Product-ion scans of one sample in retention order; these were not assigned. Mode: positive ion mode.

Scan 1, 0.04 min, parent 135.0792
strong (>30%): 93.0447 94.0526 135.0795
medium (5-30%): 84.0319
weak (<5%): 95.0549 95.0611 91.0543 83.0240

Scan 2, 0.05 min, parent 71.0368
strong (>30%): 55.0547 71.0374
medium (5-30%): 55.0187 71.0333 57.0580 53.0393 56.6401
weak (<5%): 66.3126 63.7529

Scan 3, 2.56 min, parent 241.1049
strong (>30%): 241.1042
medium (5-30%): 167.1065 179.1087 121.1013 139.1118 81.0698 161.0960 121.0662 93.0698 95.0855 107.0492 76.0394 149.0962 205.1224 195.0994 123.1171 187.1119 159.1169 56.9651 192.1017 86.0972 111.0808

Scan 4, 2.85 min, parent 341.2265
strong (>30%): 81.0699 287.2047 86.0964 95.0855 269.1941 70.0660 93.0698 107.0855 145.1031 123.0819 119.0855 109.1010 131.0858 147.1186 137.0598 121.1014 105.0700 159.1169 171.1169 289.1841 133.1029 271.2093

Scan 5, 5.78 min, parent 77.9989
strong (>30%): 52.0187
medium (5-30%): 55.0183
weak (<5%): 53.0027 63.9986

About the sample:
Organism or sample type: Mus musculus
MS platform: Q-Exactive
Study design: Fecal pellets were collected repeatedly over several weeks from male LDLR knockout mice on a high-fat diet. Mice were housed either in a chamber with intermittent hypoxia (IHH) or on the counter in room air, with different exposure durations. The study looks at how the exposure changes the fecal metabolome over time.
Preparation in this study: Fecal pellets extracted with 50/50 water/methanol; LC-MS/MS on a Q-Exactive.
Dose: 8 weeks
Setting: In chamber
Latitude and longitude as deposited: 32.84 N, 117.26 W
Medium: high-fat diet
Material: feces
Time: collection 6
Cage: 1
Extract: 50/50 water/methanol
Treatment: intermittent hypoxia (IHH)
Genotype: LDLR knockout
Project: Mouse Fecal Metabolites
Accession: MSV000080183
